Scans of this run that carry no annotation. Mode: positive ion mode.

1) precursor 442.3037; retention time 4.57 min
(103.081, 20.9)|(105.075, 12.8)|(111.061, 16.4)|(121.105, 10.3)|(124.081, 11.1)|(130.092, 13.2)|(131.076, 35.2)|(137.066, 18.1)|(145.032, 10.2)|(147.121, 15.1)|(177.060, 28.9)|(228.049, 14.8)|(250.151, 11.4)|(253.196, 9.1)|(353.251, 16.7)|(369.247, 14.6)|(375.237, 100.0)|(439.186, 9.3)

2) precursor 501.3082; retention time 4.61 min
(86.103, 11.4)|(98.102, 30.0)|(116.076, 22.4)|(126.028, 8.7)|(132.086, 12.9)|(134.101, 23.1)|(147.122, 6.0)|(208.065, 7.1)|(217.174, 53.2)|(218.177, 10.9)|(229.158, 12.2)|(245.169, 100.0)|(246.170, 18.2)|(273.164, 44.9)|(274.167, 12.0)|(337.256, 6.2)|(462.268, 7.9)|(498.317, 5.6)

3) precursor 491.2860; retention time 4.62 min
(86.102, 3.9)|(120.085, 4.1)|(147.122, 3.6)|(209.137, 3.6)|(229.159, 2.3)|(233.168, 9.0)|(261.165, 3.7)|(333.178, 2.3)|(333.219, 2.4)|(351.188, 8.3)|(369.199, 5.7)|(419.264, 71.7)|(420.267, 18.1)|(465.252, 2.3)|(489.312, 4.6)|(491.286, 100.0)

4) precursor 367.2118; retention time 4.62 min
(81.076, 6.0)|(105.077, 8.3)|(120.087, 5.8)|(121.103, 6.7)|(126.026, 7.3)|(147.123, 6.9)|(149.137, 6.8)|(159.122, 4.9)|(173.101, 8.4)|(183.123, 9.0)|(190.129, 9.0)|(220.135, 5.7)|(225.159, 5.6)|(236.135, 5.2)|(263.086, 11.5)|(307.121, 5.3)|(365.200, 12.1)|(367.212, 100.0)

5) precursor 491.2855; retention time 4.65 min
(86.103, 3.3)|(120.085, 4.7)|(233.168, 8.2)|(261.164, 2.7)|(287.169, 2.3)|(333.177, 2.4)|(349.175, 2.4)|(351.191, 5.2)|(367.131, 7.7)|(368.141, 5.8)|(369.147, 2.4)|(369.201, 5.9)|(405.192, 2.2)|(419.264, 56.5)|(420.269, 15.4)|(421.270, 2.3)|(489.323, 5.1)|(491.286, 100.0)

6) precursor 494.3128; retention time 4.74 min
(134.064, 19.3)|(136.081, 19.2)|(161.064, 18.6)|(165.060, 16.2)|(182.085, 16.1)|(245.157, 49.7)|(258.188, 49.4)|(287.168, 65.9)|(288.171, 17.8)|(304.194, 27.9)|(312.197, 100.0)|(313.189, 38.3)|(330.209, 53.6)|(376.215, 33.4)|(395.263, 18.6)|(412.294, 17.5)|(419.266, 27.5)|(491.285, 35.4)

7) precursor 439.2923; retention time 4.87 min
(85.035, 11.4)|(103.082, 12.6)|(109.106, 9.3)|(123.049, 32.1)|(131.075, 60.5)|(137.064, 100.0)|(138.068, 8.5)|(145.034, 7.5)|(151.079, 8.9)|(250.151, 9.9)|(277.183, 21.7)|(308.072, 46.1)|(309.071, 7.2)|(351.089, 25.6)|(379.217, 7.6)|(382.322, 9.5)|(422.162, 8.6)|(439.286, 8.4)

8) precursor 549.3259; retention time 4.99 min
(147.122, 2.4)|(355.264, 3.5)|(381.316, 2.7)|(409.183, 2.7)|(427.194, 5.7)|(445.204, 8.3)|(446.206, 2.5)|(455.317, 2.6)|(463.214, 3.9)|(465.218, 2.5)|(477.305, 25.4)|(478.308, 5.4)|(491.324, 2.4)|(529.351, 2.8)|(546.309, 8.4)|(547.325, 45.0)|(547.354, 37.0)|(549.327, 100.0)

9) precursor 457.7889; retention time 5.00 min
(109.106, 5.5)|(121.105, 5.5)|(131.077, 9.1)|(133.105, 5.0)|(147.122, 7.4)|(159.122, 14.5)|(161.138, 6.0)|(355.265, 28.5)|(387.237, 5.3)|(389.254, 100.0)|(390.258, 10.2)|(411.222, 5.2)|(413.255, 6.1)|(427.193, 5.6)|(429.234, 5.9)|(431.267, 10.9)|(445.210, 5.1)|(447.243, 9.1)

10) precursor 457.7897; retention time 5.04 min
(107.091, 7.6)|(133.107, 14.8)|(135.122, 8.8)|(147.119, 7.8)|(159.122, 10.3)|(161.138, 8.3)|(173.136, 9.1)|(355.266, 22.3)|(387.239, 12.2)|(389.254, 100.0)|(390.256, 12.2)|(427.193, 7.5)|(429.236, 9.1)|(431.264, 13.6)|(445.206, 13.5)|(447.249, 13.1)|(455.227, 8.9)|(456.247, 7.5)

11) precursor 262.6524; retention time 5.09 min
(143.090, 12.5)|(145.105, 11.8)|(157.106, 11.7)|(159.121, 12.7)|(173.095, 19.3)|(176.083, 13.0)|(182.099, 21.1)|(184.099, 12.0)|(186.102, 12.2)|(191.105, 27.2)|(196.106, 19.9)|(199.066, 14.4)|(205.111, 37.4)|(214.116, 68.4)|(217.078, 23.5)|(223.121, 100.0)|(232.126, 73.4)|(241.132, 19.3)

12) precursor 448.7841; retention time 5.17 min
(107.091, 5.7)|(124.080, 6.6)|(133.106, 8.2)|(147.122, 8.6)|(159.121, 13.0)|(161.137, 8.1)|(337.258, 7.7)|(355.266, 34.4)|(356.269, 8.0)|(373.276, 7.2)|(411.223, 10.4)|(427.219, 8.2)|(429.232, 42.8)|(430.237, 12.6)|(445.228, 17.5)|(446.233, 7.0)|(446.276, 8.4)|(447.243, 100.0)

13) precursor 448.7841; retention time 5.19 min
(124.081, 22.4)|(135.121, 7.2)|(140.112, 19.9)|(145.105, 6.8)|(147.122, 8.8)|(159.122, 18.4)|(161.138, 8.6)|(253.195, 11.0)|(337.254, 8.1)|(355.266, 44.0)|(356.269, 11.8)|(373.275, 7.3)|(411.222, 13.7)|(429.233, 48.2)|(430.237, 12.8)|(445.228, 17.6)|(446.276, 11.9)|(447.244, 100.0)

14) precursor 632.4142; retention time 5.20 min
(159.121, 7.7)|(161.137, 6.2)|(337.257, 9.5)|(355.266, 66.5)|(356.268, 19.8)|(373.276, 19.9)|(374.279, 5.8)|(391.287, 8.2)|(410.261, 8.6)|(411.225, 5.6)|(429.232, 16.4)|(445.227, 8.1)|(447.243, 41.6)|(448.247, 13.5)|(463.240, 6.0)|(465.253, 28.3)|(466.259, 7.6)|(632.414, 100.0)

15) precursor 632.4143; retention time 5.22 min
(159.122, 11.0)|(161.136, 10.7)|(337.255, 12.3)|(353.251, 14.0)|(355.266, 100.0)|(356.269, 25.3)|(371.259, 9.6)|(373.275, 21.1)|(374.276, 8.2)|(410.261, 11.0)|(429.234, 18.7)|(445.229, 15.8)|(447.242, 46.1)|(448.246, 15.0)|(463.238, 12.5)|(465.253, 36.7)|(536.234, 15.4)|(632.414, 91.6)

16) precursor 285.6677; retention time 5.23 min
(95.090, 11.2)|(98.980, 8.0)|(105.076, 12.0)|(107.091, 8.2)|(119.090, 9.5)|(121.106, 8.8)|(145.105, 9.9)|(159.121, 19.9)|(161.137, 9.7)|(178.103, 10.1)|(187.109, 10.8)|(196.099, 14.6)|(197.112, 19.5)|(200.117, 12.1)|(206.118, 53.5)|(215.123, 87.1)|(224.129, 100.0)|(233.133, 25.6)

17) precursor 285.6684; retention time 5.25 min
(95.091, 12.4)|(105.076, 10.6)|(119.090, 9.3)|(133.106, 9.0)|(145.105, 10.2)|(159.122, 15.0)|(161.137, 10.1)|(187.111, 11.0)|(190.098, 10.9)|(191.111, 9.2)|(196.098, 12.1)|(197.113, 21.9)|(200.117, 11.0)|(206.118, 51.7)|(215.123, 99.4)|(223.121, 8.9)|(224.128, 100.0)|(233.134, 28.1)

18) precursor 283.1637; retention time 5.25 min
(105.075, 16.2)|(119.091, 12.1)|(133.106, 15.6)|(145.107, 16.8)|(159.121, 19.5)|(181.095, 15.1)|(187.093, 13.4)|(190.097, 12.9)|(196.112, 13.8)|(197.114, 13.4)|(200.120, 12.4)|(206.118, 53.5)|(214.116, 24.1)|(215.123, 100.0)|(223.121, 24.2)|(224.128, 97.8)|(233.133, 18.4)|(251.100, 13.4)

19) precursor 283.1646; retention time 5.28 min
(91.059, 19.9)|(93.077, 15.6)|(95.091, 28.1)|(119.091, 16.0)|(131.090, 17.0)|(145.106, 15.4)|(159.122, 21.9)|(161.136, 18.1)|(196.103, 15.0)|(197.112, 25.4)|(200.118, 17.9)|(206.119, 65.0)|(214.115, 22.7)|(215.124, 100.0)|(223.122, 28.4)|(224.129, 86.2)|(232.126, 18.4)|(233.135, 26.3)

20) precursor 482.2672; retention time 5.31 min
(86.103, 17.0)|(158.102, 37.6)|(160.082, 13.1)|(169.138, 19.5)|(176.111, 92.2)|(177.114, 12.1)|(188.148, 35.9)|(245.169, 21.3)|(279.174, 12.8)|(289.195, 85.6)|(290.197, 21.2)|(317.183, 46.0)|(318.186, 10.8)|(335.193, 100.0)|(335.239, 9.5)|(336.196, 18.3)|(353.203, 41.4)|(354.205, 8.2)

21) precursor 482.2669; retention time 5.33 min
(86.102, 15.5)|(120.085, 7.8)|(158.101, 29.9)|(160.080, 14.4)|(162.117, 7.6)|(169.137, 19.7)|(176.111, 86.6)|(177.114, 11.4)|(188.147, 33.6)|(245.169, 19.2)|(279.172, 9.3)|(289.194, 76.8)|(290.198, 17.6)|(317.182, 43.6)|(335.192, 100.0)|(336.194, 16.4)|(353.203, 44.9)|(354.207, 10.1)

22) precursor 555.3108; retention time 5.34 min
(85.034, 11.5)|(105.075, 4.5)|(119.091, 6.4)|(121.105, 4.6)|(122.031, 8.9)|(130.054, 23.3)|(133.106, 6.7)|(144.107, 9.8)|(162.026, 4.4)|(164.041, 5.6)|(166.091, 6.6)|(189.169, 8.4)|(231.178, 5.3)|(277.094, 9.1)|(333.208, 18.7)|(334.211, 5.3)|(553.300, 7.4)|(555.310, 100.0)

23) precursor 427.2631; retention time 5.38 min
(119.091, 6.1)|(133.106, 6.6)|(145.107, 8.7)|(147.122, 13.0)|(159.121, 11.5)|(161.137, 10.4)|(207.141, 6.5)|(213.168, 10.9)|(245.157, 6.7)|(247.172, 9.5)|(261.189, 6.5)|(337.254, 6.5)|(353.249, 7.1)|(355.266, 100.0)|(356.268, 22.6)|(373.276, 24.6)|(374.280, 7.7)|(411.223, 16.0)

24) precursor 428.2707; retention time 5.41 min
(85.035, 5.2)|(133.106, 4.5)|(145.106, 6.8)|(147.122, 6.6)|(159.121, 7.5)|(161.138, 5.8)|(213.168, 8.0)|(227.183, 4.6)|(245.157, 7.8)|(247.172, 6.4)|(261.189, 4.6)|(337.257, 5.0)|(355.266, 100.0)|(356.270, 25.5)|(373.276, 12.4)|(393.213, 5.3)|(411.223, 13.9)|(412.224, 4.7)

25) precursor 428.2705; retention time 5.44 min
(107.091, 4.7)|(119.090, 5.8)|(145.105, 5.5)|(147.121, 7.5)|(159.122, 11.2)|(161.137, 5.6)|(199.152, 4.8)|(213.168, 9.5)|(245.157, 9.9)|(247.174, 5.3)|(261.189, 5.1)|(337.256, 5.7)|(355.266, 100.0)|(356.269, 26.2)|(357.273, 4.7)|(373.277, 12.4)|(393.211, 4.8)|(411.223, 12.1)

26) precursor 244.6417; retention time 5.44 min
(81.076, 29.3)|(91.059, 22.5)|(97.973, 42.3)|(105.075, 63.3)|(107.091, 52.4)|(119.090, 26.4)|(131.090, 36.0)|(145.106, 39.0)|(157.107, 25.2)|(159.121, 38.1)|(169.074, 30.3)|(170.084, 47.0)|(177.091, 22.1)|(196.098, 25.1)|(203.106, 22.3)|(206.118, 41.1)|(215.125, 56.2)|(224.129, 100.0)

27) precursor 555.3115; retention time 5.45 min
(85.035, 18.1)|(119.090, 6.5)|(122.032, 5.4)|(130.091, 12.4)|(131.074, 9.4)|(133.106, 6.8)|(144.106, 13.3)|(164.042, 6.7)|(183.070, 6.2)|(189.168, 11.6)|(203.186, 4.9)|(274.115, 9.2)|(333.209, 18.9)|(334.214, 5.3)|(426.270, 4.5)|(454.305, 7.2)|(455.314, 12.4)|(555.311, 100.0)

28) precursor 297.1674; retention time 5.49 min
(81.078, 10.2)|(95.091, 16.6)|(123.049, 100.0)|(124.051, 16.1)|(145.074, 11.0)|(153.073, 16.5)|(154.080, 45.1)|(160.061, 9.2)|(165.091, 15.9)|(173.055, 11.1)|(174.095, 75.7)|(191.063, 12.6)|(194.111, 10.7)|(201.100, 13.4)|(203.115, 52.8)|(231.097, 9.8)|(232.137, 28.3)|(249.104, 9.4)

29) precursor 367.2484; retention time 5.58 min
(91.062, 6.2)|(107.091, 5.6)|(109.104, 5.0)|(117.075, 5.5)|(121.104, 8.4)|(132.016, 5.2)|(139.115, 5.8)|(157.106, 4.6)|(334.314, 5.3)|(350.309, 6.4)|(365.235, 12.5)|(365.273, 6.8)|(367.247, 100.0)

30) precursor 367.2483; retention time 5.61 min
(72.087, 7.6)|(85.034, 5.1)|(95.091, 9.3)|(109.107, 4.5)|(119.092, 4.7)|(121.106, 5.5)|(145.106, 9.0)|(147.120, 5.0)|(175.151, 5.6)|(227.154, 4.8)|(334.308, 6.2)|(365.240, 7.7)|(365.269, 15.9)|(365.317, 7.1)|(367.249, 100.0)

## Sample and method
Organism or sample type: Mus musculus
MS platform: impact
Study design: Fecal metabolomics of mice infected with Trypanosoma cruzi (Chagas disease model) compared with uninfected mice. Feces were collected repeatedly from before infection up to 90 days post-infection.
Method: LC-MS C18 positive ESI, maXis Impact
Infection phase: pre
Latitude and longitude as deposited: 32.84 N, 117.26 W
Extract: 50% methanol
Health: healthy
Time: day 0 post-infection
Material: feces
Treatment: uninfected control
MassIVE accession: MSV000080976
